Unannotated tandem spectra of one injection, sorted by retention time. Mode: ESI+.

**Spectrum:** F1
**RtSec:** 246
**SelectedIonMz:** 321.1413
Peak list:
mz 91.0568 abund 103
mz 97.0696 abund 100
mz 105.0382 abund 177
mz 107.0884 abund 128
mz 109.0684 abund 87
mz 119.0887 abund 184
mz 123.0464 abund 158
mz 123.0856 abund 212
mz 125.0976 abund 107
mz 131.0913 abund 134
mz 133.1061 abund 306
mz 135.1253 abund 96
mz 145.1057 abund 103
mz 147.0843 abund 88
mz 149.0651 abund 143
mz 149.1014 abund 182
mz 165.1293 abund 91
mz 189.1348 abund 87
mz 197.0209 abund 154
mz 202.0951 abund 93
mz 209.1246 abund 94
mz 215.0324 abund 127
mz 249.1519 abund 144
mz 291.1642 abund 157
mz 305.1839 abund 423
mz 319.1252 abund 176
mz 319.1591 abund 115
mz 321.1419 abund 1000

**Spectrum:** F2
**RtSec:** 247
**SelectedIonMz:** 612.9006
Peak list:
mz 87.0472 abund 111
mz 89.0620 abund 483
mz 102.0691 abund 66
mz 107.0740 abund 72
mz 124.0855 abund 198
mz 131.0746 abund 57
mz 133.0898 abund 1000
mz 134.0945 abund 106
mz 144.0820 abund 88
mz 146.0993 abund 99
mz 149.0653 abund 63
mz 155.1027 abund 93
mz 161.0619 abund 42
mz 166.0952 abund 66
mz 177.1181 abund 452
mz 199.1302 abund 53
mz 221.1451 abund 65
mz 267.1627 abund 43
mz 283.1804 abund 43
mz 303.1297 abund 81
mz 337.1122 abund 63
mz 610.3493 abund 46
mz 611.3458 abund 147

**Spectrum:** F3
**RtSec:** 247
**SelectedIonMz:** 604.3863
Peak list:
mz 73.0316 abund 114
mz 80.0539 abund 101
mz 87.0471 abund 130
mz 89.0620 abund 710
mz 102.0704 abund 243
mz 103.0434 abund 75
mz 105.0372 abund 81
mz 124.0848 abund 258
mz 131.0774 abund 83
mz 133.0895 abund 1000
mz 144.0822 abund 101
mz 146.0990 abund 214
mz 155.1057 abund 171
mz 177.1176 abund 281
mz 181.0539 abund 71
mz 221.1517 abund 80
mz 291.1657 abund 96
mz 293.1843 abund 78
mz 303.1303 abund 87
mz 307.1546 abund 62
mz 313.0818 abund 62
mz 323.1937 abund 122
mz 337.1166 abund 156
mz 365.1496 abund 99
mz 389.1040 abund 62
mz 409.0691 abund 135
mz 601.3487 abund 129
mz 601.8521 abund 99

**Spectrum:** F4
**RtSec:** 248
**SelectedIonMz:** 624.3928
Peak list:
mz 540.0229 abund 101
mz 622.0485 abund 1000

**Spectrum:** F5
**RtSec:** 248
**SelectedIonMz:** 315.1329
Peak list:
mz 105.0367 abund 355
mz 107.0522 abund 242
mz 133.0693 abund 172
mz 149.0642 abund 1000
mz 150.0677 abund 98
mz 211.0816 abund 133
mz 237.0993 abund 49

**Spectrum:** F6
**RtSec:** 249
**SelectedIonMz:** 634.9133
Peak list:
mz 80.0574 abund 66
mz 87.0463 abund 121
mz 89.0623 abund 535
mz 102.0704 abund 143
mz 117.0944 abund 95
mz 124.0838 abund 130
mz 131.0778 abund 56
mz 133.0900 abund 1000
mz 134.0923 abund 56
mz 144.0822 abund 165
mz 155.1056 abund 205
mz 157.1040 abund 61
mz 163.0830 abund 56
mz 175.1120 abund 74
mz 177.1178 abund 516
mz 178.1182 abund 60
mz 181.0555 abund 73
mz 221.1448 abund 76
mz 321.1363 abund 83
mz 321.1748 abund 104
mz 323.1618 abund 59
mz 323.1948 abund 202
mz 337.1181 abund 118
mz 349.1703 abund 57
mz 407.2035 abund 83
mz 497.2088 abund 96
mz 557.2352 abund 192
mz 633.3572 abund 159

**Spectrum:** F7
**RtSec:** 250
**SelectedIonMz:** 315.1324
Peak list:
mz 105.0364 abund 342
mz 107.0525 abund 138
mz 133.0693 abund 101
mz 149.0639 abund 1000
mz 150.0677 abund 82
mz 211.0818 abund 147
mz 237.0990 abund 41

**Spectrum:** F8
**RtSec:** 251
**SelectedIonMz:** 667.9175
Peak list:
mz 73.0309 abund 63
mz 80.0575 abund 56
mz 87.0459 abund 80
mz 89.0621 abund 595
mz 90.0669 abund 56
mz 102.0695 abund 113
mz 124.0838 abund 90
mz 131.0738 abund 70
mz 133.0896 abund 1000
mz 144.0812 abund 228
mz 146.0976 abund 57
mz 155.1045 abund 125
mz 166.0951 abund 185
mz 175.1009 abund 71
mz 177.1166 abund 539
mz 188.1095 abund 111
mz 199.1308 abund 75
mz 221.1407 abund 128
mz 232.1388 abund 53
mz 323.1955 abund 79
mz 337.1140 abund 73
mz 351.1857 abund 108
mz 351.2253 abund 117
mz 352.2239 abund 48
mz 353.1693 abund 74
mz 353.1977 abund 65
mz 365.1444 abund 55
mz 622.0463 abund 77

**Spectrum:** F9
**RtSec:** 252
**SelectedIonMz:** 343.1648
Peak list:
mz 91.0560 abund 41
mz 105.0361 abund 1000
mz 105.0730 abund 57
mz 106.0402 abund 104
mz 107.0525 abund 43
mz 119.0870 abund 44
mz 123.0843 abund 61
mz 127.1155 abund 50
mz 135.1219 abund 44
mz 141.0942 abund 48
mz 149.0630 abund 56
mz 163.0805 abund 969
mz 164.0829 abund 96
mz 181.0526 abund 47

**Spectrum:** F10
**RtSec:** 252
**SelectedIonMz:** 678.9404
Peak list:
mz 89.0617 abund 101
mz 133.0897 abund 240
mz 177.1182 abund 101
mz 337.1150 abund 536
mz 338.1186 abund 97
mz 351.2234 abund 64
mz 363.1867 abund 54
mz 365.1470 abund 1000
mz 365.2037 abund 110
mz 366.1519 abund 206
mz 367.1549 abund 42
mz 367.2186 abund 56
mz 677.3890 abund 62

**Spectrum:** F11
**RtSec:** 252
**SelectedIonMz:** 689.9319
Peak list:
mz 87.0472 abund 82
mz 89.0627 abund 494
mz 102.0696 abund 121
mz 124.0836 abund 119
mz 131.0727 abund 102
mz 133.0905 abund 1000
mz 134.0928 abund 57
mz 144.0816 abund 195
mz 146.0996 abund 80
mz 155.1054 abund 120
mz 166.0936 abund 105
mz 175.1048 abund 68
mz 177.1178 abund 473
mz 199.1298 abund 61
mz 221.1452 abund 168
mz 239.1559 abund 48
mz 303.1275 abund 51
mz 337.1173 abund 77
mz 349.1740 abund 58
mz 349.2137 abund 108
mz 351.2256 abund 141
mz 365.1955 abund 94
mz 373.2048 abund 60
mz 375.1893 abund 176
mz 377.1689 abund 74
mz 377.2056 abund 93
mz 379.1852 abund 78
mz 379.2155 abund 85

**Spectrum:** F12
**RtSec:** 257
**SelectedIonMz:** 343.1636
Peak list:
mz 93.0733 abund 55
mz 95.0881 abund 52
mz 99.0821 abund 42
mz 105.0360 abund 858
mz 106.0392 abund 44
mz 107.0884 abund 77
mz 119.0897 abund 60
mz 121.1061 abund 41
mz 123.0832 abund 72
mz 125.0978 abund 84
mz 127.1145 abund 59
mz 137.1004 abund 41
mz 139.0794 abund 43
mz 145.0691 abund 61
mz 149.0630 abund 46
mz 149.1017 abund 53
mz 155.1123 abund 87
mz 163.0800 abund 1000
mz 164.0831 abund 146
mz 183.1072 abund 41
mz 275.2062 abund 41
mz 293.2193 abund 49

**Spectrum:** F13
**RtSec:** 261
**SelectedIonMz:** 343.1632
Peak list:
mz 95.0522 abund 46
mz 95.0878 abund 48
mz 105.0363 abund 935
mz 106.0398 abund 64
mz 107.0884 abund 104
mz 109.0673 abund 52
mz 109.1038 abund 46
mz 121.1047 abund 43
mz 123.0832 abund 74
mz 125.1001 abund 137
mz 127.1135 abund 103
mz 131.0881 abund 48
mz 135.0843 abund 49
mz 147.0829 abund 51
mz 147.1202 abund 60
mz 149.0997 abund 122
mz 151.1164 abund 44
mz 153.0960 abund 58
mz 155.1109 abund 61
mz 163.0796 abund 1000
mz 164.0836 abund 140
mz 165.1311 abund 51
mz 175.1529 abund 49
mz 184.0994 abund 44
mz 189.1331 abund 96
mz 193.1642 abund 57
mz 275.2037 abund 87
mz 293.2184 abund 60

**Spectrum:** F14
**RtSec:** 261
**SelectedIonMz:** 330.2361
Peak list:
mz 105.0360 abund 293
mz 125.0626 abund 109
mz 127.1158 abund 49
mz 149.0634 abund 1000
mz 150.0676 abund 63
mz 163.1169 abund 53
mz 181.1275 abund 41
mz 191.1109 abund 46
mz 209.1224 abund 241

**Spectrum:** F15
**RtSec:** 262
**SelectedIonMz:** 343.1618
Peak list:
mz 95.0492 abund 50
mz 105.0359 abund 957
mz 106.0403 abund 67
mz 107.0891 abund 80
mz 109.1037 abund 59
mz 111.0833 abund 59
mz 119.0886 abund 54
mz 121.1046 abund 42
mz 123.0833 abund 93
mz 125.0978 abund 75
mz 127.1148 abund 70
mz 131.0885 abund 69
mz 135.0828 abund 60
mz 141.0939 abund 45
mz 149.1004 abund 164
mz 155.1109 abund 82
mz 159.1223 abund 43
mz 163.0795 abund 1000
mz 163.1161 abund 42
mz 164.0792 abund 63
mz 165.1308 abund 63
mz 183.1056 abund 46
mz 193.1015 abund 40
mz 193.1642 abund 41
mz 207.1458 abund 42
mz 275.2078 abund 67
mz 293.2160 abund 44

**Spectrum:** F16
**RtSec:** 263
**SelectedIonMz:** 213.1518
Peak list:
mz 77.0409 abund 88
mz 95.0514 abund 86
mz 105.0364 abund 1000
mz 106.0390 abund 103
mz 149.0632 abund 434
mz 150.0661 abund 56

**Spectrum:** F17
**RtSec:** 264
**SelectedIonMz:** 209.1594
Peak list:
mz 77.0409 abund 44
mz 95.0515 abund 109
mz 105.0361 abund 1000
mz 149.0635 abund 425

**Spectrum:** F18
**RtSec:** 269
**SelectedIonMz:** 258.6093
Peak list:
mz 105.0362 abund 1000
mz 106.0395 abund 83
mz 163.0792 abund 306
mz 164.0854 abund 70
mz 179.0073 abund 44
mz 197.0172 abund 119
mz 215.0274 abund 188

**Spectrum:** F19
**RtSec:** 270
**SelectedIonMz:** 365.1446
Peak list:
mz 95.0896 abund 97
mz 99.0448 abund 111
mz 105.0365 abund 467
mz 123.0834 abund 133
mz 149.0268 abund 470
mz 149.0631 abund 250
mz 149.0978 abund 129
mz 160.9942 abund 155
mz 163.0786 abund 167
mz 165.1337 abund 113
mz 167.0736 abund 114
mz 179.0063 abund 245
mz 193.0530 abund 188
mz 197.0163 abund 289
mz 215.0284 abund 569
mz 243.1101 abund 149
mz 244.0947 abund 228
mz 251.1327 abund 128
mz 258.1071 abund 469
mz 267.0607 abund 105
mz 295.0879 abund 163
mz 305.1473 abund 171
mz 313.1032 abund 281
mz 349.1707 abund 189
mz 349.2119 abund 118
mz 363.1883 abund 362
mz 363.2242 abund 197
mz 365.1439 abund 1000

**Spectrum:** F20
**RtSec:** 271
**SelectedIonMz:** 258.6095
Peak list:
mz 95.0509 abund 46
mz 105.0359 abund 1000
mz 106.0388 abund 104
mz 160.9955 abund 119
mz 163.0790 abund 392
mz 164.0819 abund 47
mz 179.0061 abund 220
mz 197.0169 abund 428
mz 211.0334 abund 45
mz 215.0280 abund 629
mz 216.0318 abund 59

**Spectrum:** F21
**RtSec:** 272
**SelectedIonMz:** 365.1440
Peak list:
mz 105.0355 abund 516
mz 106.0401 abund 45
mz 133.0195 abund 62
mz 160.9956 abund 94
mz 163.0799 abund 93
mz 179.0061 abund 296
mz 191.0622 abund 70
mz 197.0165 abund 448
mz 209.0758 abund 97
mz 211.0306 abund 45
mz 215.0284 abund 768
mz 216.0292 abund 60
mz 229.0842 abund 45
mz 244.0903 abund 196
mz 255.0632 abund 61
mz 258.1089 abund 1000
mz 259.1115 abund 52
mz 267.0590 abund 44
mz 267.1178 abund 42
mz 295.0929 abund 312
mz 296.0965 abund 45
mz 313.1033 abund 358
mz 314.1036 abund 51
mz 363.2239 abund 80
mz 365.1451 abund 88

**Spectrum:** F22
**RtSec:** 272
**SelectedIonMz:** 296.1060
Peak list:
mz 79.0570 abund 62
mz 95.0515 abund 67
mz 95.0871 abund 58
mz 105.0363 abund 1000
mz 106.0398 abund 73
mz 107.0525 abund 48
mz 107.0884 abund 113
mz 109.1059 abund 56
mz 123.0821 abund 106
mz 125.0651 abund 55
mz 131.0886 abund 50
mz 135.0515 abund 46
mz 135.1230 abund 52
mz 145.1024 abund 56
mz 147.0800 abund 66
mz 147.1197 abund 81
mz 149.0648 abund 337
mz 160.9926 abund 63
mz 163.0782 abund 546
mz 179.0060 abund 228
mz 197.0154 abund 347
mz 209.0750 abund 54
mz 215.0280 abund 519
mz 216.0305 abund 44
mz 233.0381 abund 47
mz 251.1174 abund 77
mz 252.1147 abund 65

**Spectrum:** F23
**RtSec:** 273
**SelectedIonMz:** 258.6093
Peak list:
mz 95.0511 abund 60
mz 105.0358 abund 1000
mz 106.0394 abund 85
mz 160.9953 abund 112
mz 163.0793 abund 336
mz 179.0059 abund 238
mz 197.0167 abund 413
mz 211.0331 abund 57
mz 215.0278 abund 634
mz 216.0312 abund 63
mz 229.0437 abund 42
mz 233.0380 abund 41

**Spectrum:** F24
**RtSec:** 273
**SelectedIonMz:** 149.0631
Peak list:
mz 77.0398 abund 271
mz 95.0517 abund 365
mz 105.0370 abund 1000
mz 106.0408 abund 124
mz 149.0631 abund 179

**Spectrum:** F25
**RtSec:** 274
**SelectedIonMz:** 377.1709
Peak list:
mz 105.0357 abund 306
mz 160.9949 abund 62
mz 163.0790 abund 54
mz 179.0055 abund 127
mz 191.0634 abund 69
mz 197.0167 abund 251
mz 209.0743 abund 74
mz 215.0277 abund 370
mz 258.1078 abund 1000
mz 259.1104 abund 56
mz 295.0922 abund 196
mz 313.1029 abund 261
mz 314.1068 abund 41

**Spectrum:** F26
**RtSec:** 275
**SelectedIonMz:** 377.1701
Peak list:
mz 105.0358 abund 317
mz 160.9949 abund 70
mz 179.0057 abund 174
mz 191.0635 abund 115
mz 197.0164 abund 348
mz 197.0875 abund 115
mz 209.0736 abund 134
mz 215.0274 abund 572
mz 216.0314 abund 49
mz 255.0610 abund 43
mz 258.1073 abund 1000
mz 259.1114 abund 46
mz 277.0804 abund 49
mz 295.0927 abund 257
mz 313.1028 abund 267

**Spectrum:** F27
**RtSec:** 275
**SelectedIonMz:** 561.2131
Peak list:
mz 179.0059 abund 86
mz 197.0167 abund 199
mz 215.0281 abund 343
mz 255.0585 abund 61
mz 261.1168 abund 78
mz 277.0821 abund 45
mz 295.0928 abund 321
mz 296.0939 abund 59
mz 313.1030 abund 403
mz 314.1066 abund 64
mz 321.1767 abund 56
mz 323.0877 abund 1000
mz 323.1896 abund 53
mz 324.0919 abund 168
mz 341.0988 abund 642
mz 342.1003 abund 102

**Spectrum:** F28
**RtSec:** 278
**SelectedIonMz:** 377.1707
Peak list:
mz 105.0358 abund 239
mz 145.0738 abund 83
mz 160.9949 abund 98
mz 173.0530 abund 41
mz 179.0060 abund 249
mz 191.0635 abund 105
mz 197.0170 abund 427
mz 197.0881 abund 221
mz 206.0932 abund 127
mz 209.0732 abund 120
mz 215.0279 abund 681
mz 216.0311 abund 56
mz 233.0389 abund 43
mz 255.0599 abund 48
mz 258.1079 abund 1000
mz 259.1099 abund 46
mz 277.0819 abund 94
mz 295.0927 abund 496
mz 296.0958 abund 75
mz 313.1033 abund 287

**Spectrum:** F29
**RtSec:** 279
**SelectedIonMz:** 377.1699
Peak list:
mz 105.0352 abund 246
mz 145.0734 abund 64
mz 160.9947 abund 95
mz 179.0055 abund 212
mz 191.0634 abund 115
mz 197.0167 abund 451
mz 197.0876 abund 232
mz 206.0925 abund 116
mz 209.0718 abund 117
mz 215.0272 abund 709
mz 216.0305 abund 72
mz 233.0385 abund 51
mz 255.0600 abund 44
mz 258.1075 abund 1000
mz 259.1111 abund 41
mz 277.0808 abund 113
mz 295.0922 abund 526
mz 296.0956 abund 59
mz 313.1035 abund 292

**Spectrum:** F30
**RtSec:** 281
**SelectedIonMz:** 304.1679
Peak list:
mz 105.0350 abund 420
mz 109.1045 abund 56
mz 160.9963 abund 57
mz 165.1296 abund 71
mz 179.0055 abund 296
mz 185.0508 abund 62
mz 191.0617 abund 229
mz 197.0170 abund 620
mz 198.0209 abund 76
mz 207.0590 abund 67
mz 207.1002 abund 58
mz 209.0739 abund 139
mz 215.0262 abund 1000
mz 216.0316 abund 84
mz 217.0776 abund 98
mz 229.0787 abund 291
mz 231.0942 abund 129
mz 233.0353 abund 74
mz 243.0945 abund 119
mz 247.0900 abund 336
mz 251.1022 abund 139
mz 257.1115 abund 55
mz 261.1057 abund 90
mz 269.1111 abund 431
mz 271.1293 abund 129
mz 287.1222 abund 493
mz 288.1252 abund 56
mz 295.0922 abund 81

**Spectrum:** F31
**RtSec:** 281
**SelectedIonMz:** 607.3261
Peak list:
mz 247.0903 abund 48
mz 261.1139 abund 105
mz 262.1168 abund 40
mz 269.1093 abund 57
mz 287.1210 abund 88
mz 351.1902 abund 94
mz 365.1436 abund 97
mz 366.1453 abund 122
mz 367.1461 abund 54
mz 369.2028 abund 507
mz 370.2064 abund 83
mz 387.2133 abund 1000
mz 388.2172 abund 205
mz 607.3274 abund 80

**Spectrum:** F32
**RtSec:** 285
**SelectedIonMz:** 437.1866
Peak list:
mz 377.1636 abund 50
mz 435.1699 abund 1000
mz 435.2786 abund 201

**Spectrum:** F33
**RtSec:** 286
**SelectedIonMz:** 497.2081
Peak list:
mz 117.0724 abund 49
mz 175.1148 abund 72
mz 259.0995 abund 154
mz 261.1145 abund 1000
mz 262.1189 abund 113
mz 317.1405 abund 41
mz 377.1642 abund 120
mz 437.1848 abund 137
mz 497.2074 abund 204

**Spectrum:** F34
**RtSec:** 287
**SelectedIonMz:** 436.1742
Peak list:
mz 105.0349 abund 41
mz 105.0700 abund 32
mz 129.0712 abund 27
mz 131.0875 abund 40
mz 133.1033 abund 93
mz 142.0795 abund 48
mz 147.0814 abund 25
mz 147.1187 abund 35
mz 149.0617 abund 23
mz 157.1022 abund 33
mz 175.1148 abund 324
mz 176.1194 abund 88
mz 193.1258 abund 34
mz 215.0264 abund 25
mz 235.1364 abund 561
mz 236.1410 abund 149
mz 243.0883 abund 29
mz 313.1307 abund 29
mz 317.1400 abund 148
mz 318.1444 abund 38
mz 347.1143 abund 47
mz 377.1642 abund 425
mz 378.1672 abund 113
mz 433.2340 abund 30
mz 433.2618 abund 40
mz 436.1736 abund 1000

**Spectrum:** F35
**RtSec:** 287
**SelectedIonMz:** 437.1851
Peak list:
mz 175.1143 abund 107
mz 235.1371 abund 198
mz 317.1417 abund 54
mz 377.1638 abund 156
mz 435.1701 abund 1000
mz 435.2800 abund 53
mz 437.1806 abund 88

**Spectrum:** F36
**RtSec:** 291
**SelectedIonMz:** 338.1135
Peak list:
mz 105.0356 abund 1000
mz 107.0517 abund 303
mz 109.0658 abund 231
mz 119.0859 abund 404
mz 125.0957 abund 272
mz 145.0692 abund 189
mz 149.0621 abund 229
mz 150.9846 abund 171
mz 151.0727 abund 191
mz 153.0945 abund 220
mz 159.0809 abund 256
mz 163.0788 abund 272
mz 179.0036 abund 321
mz 187.1138 abund 220
mz 197.0166 abund 487
mz 207.1031 abund 202
mz 215.0277 abund 907
mz 245.0742 abund 357
mz 253.0194 abund 225
mz 259.0955 abund 173
mz 263.0811 abund 292
mz 285.0636 abund 211
mz 318.2493 abund 189
mz 335.1837 abund 231
mz 336.1937 abund 261
mz 336.2305 abund 490
mz 336.2563 abund 548
mz 338.1119 abund 499

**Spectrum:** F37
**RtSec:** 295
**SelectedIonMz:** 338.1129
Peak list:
mz 95.0501 abund 290
mz 105.0340 abund 857
mz 105.0740 abund 302
mz 107.0514 abund 346
mz 137.0994 abund 239
mz 141.0937 abund 293
mz 147.1204 abund 251
mz 149.0975 abund 227
mz 151.0750 abund 325
mz 163.0755 abund 287
mz 175.0793 abund 272
mz 179.0047 abund 433
mz 197.0134 abund 391
mz 203.1100 abund 239
mz 209.0311 abund 352
mz 211.0945 abund 311
mz 215.0294 abund 352
mz 215.1400 abund 230
mz 245.0809 abund 239
mz 263.0846 abund 343
mz 267.0586 abund 320
mz 285.0689 abund 313
mz 336.2229 abund 355
mz 338.1143 abund 1000

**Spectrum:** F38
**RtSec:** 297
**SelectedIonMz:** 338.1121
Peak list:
mz 79.0552 abund 194
mz 105.0337 abund 405
mz 105.0718 abund 188
mz 125.0974 abund 236
mz 133.1029 abund 190
mz 147.1198 abund 218
mz 149.0614 abund 159
mz 151.0798 abund 185
mz 153.0906 abund 206
mz 160.9954 abund 153
mz 163.0786 abund 214
mz 165.0928 abund 165
mz 197.0159 abund 302
mz 215.0254 abund 435
mz 233.1213 abund 165
mz 245.0770 abund 183
mz 247.0860 abund 212
mz 253.0179 abund 175
mz 285.1040 abund 157
mz 318.2167 abund 208
mz 318.2413 abund 183
mz 335.1899 abund 194
mz 336.1910 abund 484
mz 336.2546 abund 272
mz 338.1114 abund 1000

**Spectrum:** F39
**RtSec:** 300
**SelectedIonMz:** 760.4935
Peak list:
mz 83.0492 abund 174
mz 109.0659 abund 42
mz 115.0771 abund 232
mz 123.0832 abund 45
mz 127.0764 abund 344
mz 149.0598 abund 45
mz 159.1031 abund 84
mz 177.1290 abund 51
mz 195.1446 abund 79
mz 227.1274 abund 45
mz 263.0818 abund 46
mz 289.1807 abund 48
mz 307.1927 abund 80
mz 347.2303 abund 44
mz 365.2360 abund 91
mz 419.2781 abund 43
mz 431.2422 abund 46
mz 443.2039 abund 73
mz 445.2276 abund 46
mz 760.4954 abund 1000

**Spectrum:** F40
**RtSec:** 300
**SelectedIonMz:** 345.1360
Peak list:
mz 91.0561 abund 47
mz 95.0504 abund 64
mz 95.0862 abund 45
mz 105.0341 abund 1000
mz 106.0368 abund 89
mz 107.0864 abund 57
mz 125.0978 abund 51
mz 135.0458 abund 213
mz 149.0633 abund 254
mz 155.1087 abund 67
mz 163.0774 abund 776
mz 164.0801 abund 100
mz 179.0734 abund 299
mz 211.1367 abund 52
mz 215.0230 abund 48
mz 293.2148 abund 49
mz 345.1355 abund 181

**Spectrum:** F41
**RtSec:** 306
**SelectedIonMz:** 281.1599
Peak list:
mz 105.0337 abund 167
mz 105.0708 abund 128
mz 107.0496 abund 206
mz 109.0664 abund 70
mz 117.0708 abund 177
mz 119.0867 abund 96
mz 121.0657 abund 94
mz 123.0463 abund 132
mz 129.0706 abund 82
mz 131.0870 abund 96
mz 133.0664 abund 382
mz 133.1035 abund 79
mz 141.0741 abund 76
mz 145.0607 abund 78
mz 149.0616 abund 71
mz 155.0872 abund 95
mz 179.0070 abund 81
mz 181.0667 abund 75
mz 183.0834 abund 119
mz 197.0152 abund 85
mz 199.0768 abund 366
mz 211.0776 abund 1000
mz 212.0822 abund 186
mz 213.0919 abund 179
mz 215.0274 abund 103
mz 225.0928 abund 110
mz 239.1068 abund 99
mz 281.1615 abund 83

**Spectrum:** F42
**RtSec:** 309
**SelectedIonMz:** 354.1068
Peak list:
mz 91.0558 abund 301
mz 93.0684 abund 214
mz 95.0489 abund 251
mz 95.0867 abund 433
mz 97.1038 abund 227
mz 105.0349 abund 686
mz 107.0498 abund 216
mz 121.0286 abund 430
mz 123.0821 abund 269
mz 125.0953 abund 214
mz 135.0464 abund 601
mz 145.0675 abund 383
mz 145.0963 abund 211
mz 149.0641 abund 641
mz 153.0935 abund 264
mz 167.0703 abund 211
mz 197.0153 abund 322
mz 209.1202 abund 264
mz 215.0248 abund 818
mz 247.0877 abund 243
mz 247.1346 abund 541
mz 265.1448 abund 522
mz 267.0541 abund 229
mz 285.0693 abund 306
mz 351.2153 abund 562
mz 352.2238 abund 778
mz 354.1046 abund 1000

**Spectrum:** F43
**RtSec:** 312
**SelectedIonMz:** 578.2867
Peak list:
mz 131.0863 abund 59
mz 143.0857 abund 170
mz 157.1032 abund 40
mz 159.1197 abund 112
mz 183.1190 abund 109
mz 201.1296 abund 297
mz 219.1404 abund 109
mz 233.0820 abund 55
mz 261.1126 abund 572
mz 261.1511 abund 123
mz 262.1167 abund 102
mz 267.1606 abund 66
mz 321.1720 abund 197
mz 337.1080 abund 1000
mz 338.1113 abund 291
mz 339.1154 abund 40
mz 365.1398 abund 244
mz 366.1434 abund 52
mz 381.1931 abund 61
mz 403.1733 abund 74
mz 437.2534 abund 44
mz 463.1970 abund 129
mz 523.2205 abund 160
mz 575.3252 abund 101

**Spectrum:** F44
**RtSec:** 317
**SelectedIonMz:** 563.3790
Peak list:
mz 111.0808 abund 7
mz 125.0971 abund 12
mz 139.0740 abund 6
mz 157.1031 abund 6
mz 161.0959 abund 7
mz 183.1188 abund 6
mz 189.1122 abund 8
mz 201.1292 abund 13
mz 213.1143 abund 9
mz 215.0245 abund 7
mz 227.1277 abund 20
mz 233.0795 abund 9
mz 245.0740 abund 6
mz 245.1399 abund 6
mz 261.1110 abund 21
mz 321.1717 abund 13
mz 323.1865 abund 22
mz 323.2224 abund 6
mz 324.1902 abund 6
mz 337.1071 abund 11
mz 353.1018 abund 27
mz 353.1688 abund 6
mz 354.1039 abund 6
mz 371.1786 abund 12
mz 397.2237 abund 8
mz 447.2828 abund 7
mz 561.3416 abund 56
mz 563.3789 abund 1000

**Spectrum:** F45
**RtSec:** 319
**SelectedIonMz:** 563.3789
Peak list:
mz 105.0696 abund 18
mz 125.0969 abund 11
mz 143.0864 abund 6
mz 157.0852 abund 6
mz 163.0754 abund 10
mz 171.1009 abund 8
mz 201.1290 abund 9
mz 213.1142 abund 8
mz 226.0727 abund 9
mz 227.1306 abund 27
mz 233.0833 abund 6
mz 245.1402 abund 8
mz 251.1269 abund 6
mz 261.1093 abund 22
mz 286.0984 abund 16
mz 301.0974 abund 6
mz 323.0826 abund 8
mz 323.1834 abund 16
mz 337.1116 abund 6
mz 341.0924 abund 8
mz 355.1722 abund 6
mz 371.1790 abund 7
mz 373.1911 abund 6
mz 415.2351 abund 11
mz 447.2636 abund 7
mz 463.2684 abund 7
mz 561.3431 abund 58
mz 563.3788 abund 1000

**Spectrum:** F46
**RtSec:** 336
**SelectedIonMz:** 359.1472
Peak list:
mz 105.0334 abund 561
mz 109.0995 abund 41
mz 121.0985 abund 44
mz 123.0813 abund 40
mz 147.0441 abund 1000
mz 148.0482 abund 57
mz 149.0609 abund 249
mz 151.0756 abund 50
mz 163.0758 abund 402
mz 164.0793 abund 51
mz 191.0702 abund 74
mz 215.0234 abund 40
mz 359.1476 abund 514

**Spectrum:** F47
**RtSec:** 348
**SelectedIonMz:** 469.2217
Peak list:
mz 105.0345 abund 63
mz 135.0437 abund 81
mz 149.0590 abund 257
mz 184.0748 abund 117
mz 233.0793 abund 211
mz 241.1198 abund 57
mz 245.0687 abund 53
mz 259.1321 abund 1000
mz 260.1345 abund 167
mz 261.1102 abund 460
mz 262.1118 abund 84
mz 277.1421 abund 154
mz 303.1571 abund 425
mz 304.1618 abund 91
mz 469.2172 abund 42

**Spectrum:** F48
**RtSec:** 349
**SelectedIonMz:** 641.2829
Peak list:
mz 125.0943 abund 43
mz 171.1008 abund 31
mz 189.1113 abund 59
mz 213.1123 abund 40
mz 227.1266 abund 547
mz 228.1318 abund 73
mz 245.0692 abund 92
mz 263.0804 abund 232
mz 285.1009 abund 38
mz 301.0962 abund 88
mz 319.1021 abund 31
mz 397.1496 abund 31
mz 415.1605 abund 107
mz 453.1782 abund 763
mz 454.1803 abund 206
mz 455.1827 abund 46
mz 471.1875 abund 390
mz 472.1933 abund 95
mz 639.3312 abund 44
mz 641.2832 abund 1000

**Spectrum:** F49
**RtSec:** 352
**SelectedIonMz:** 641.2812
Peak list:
mz 125.0962 abund 133
mz 133.0886 abund 84
mz 149.0582 abund 176
mz 189.1118 abund 102
mz 227.0573 abund 73
mz 227.1266 abund 822
mz 228.1307 abund 79
mz 245.0671 abund 135
mz 263.0796 abund 273
mz 277.2140 abund 101
mz 295.2243 abund 87
mz 301.0960 abund 108
mz 331.1877 abund 71
mz 335.2186 abund 200
mz 337.1068 abund 89
mz 369.1979 abund 90
mz 401.2102 abund 68
mz 403.1843 abund 101
mz 415.1648 abund 128
mz 453.1770 abund 930
mz 454.1878 abund 226
mz 471.1878 abund 427
mz 472.1913 abund 95
mz 581.2565 abund 90
mz 638.3494 abund 74
mz 639.3336 abund 131
mz 639.3727 abund 108
mz 641.2810 abund 1000

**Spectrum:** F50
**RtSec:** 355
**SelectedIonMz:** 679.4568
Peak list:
mz 227.1261 abund 24
mz 321.1075 abund 24
mz 321.2044 abund 27
mz 335.2182 abund 24
mz 337.1032 abund 164
mz 338.1068 abund 39
mz 341.1930 abund 24
mz 363.1202 abund 60
mz 365.1349 abund 371
mz 365.1965 abund 17
mz 365.2264 abund 23
mz 366.1385 abund 100
mz 367.1457 abund 18
mz 367.2050 abund 26
mz 381.1315 abund 30
mz 413.1847 abund 16
mz 677.4342 abund 26
mz 679.4568 abund 1000

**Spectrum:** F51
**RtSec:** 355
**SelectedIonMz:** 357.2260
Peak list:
mz 83.0843 abund 71
mz 105.0331 abund 705
mz 106.0354 abund 48
mz 109.1006 abund 43
mz 111.0795 abund 61
mz 121.0279 abund 1000
mz 133.0639 abund 52
mz 149.0596 abund 43
mz 161.0596 abund 53
mz 163.0742 abund 769
mz 179.0704 abund 712
mz 355.2779 abund 56

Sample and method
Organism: Homo sapiens
Mass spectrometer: maXis
Preparation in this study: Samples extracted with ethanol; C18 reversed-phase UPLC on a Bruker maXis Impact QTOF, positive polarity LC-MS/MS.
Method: C18 RP-UPLC maXis Impact positive mode
Material: oral cavity swab
Clinical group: healthy late preterm infant
Accession: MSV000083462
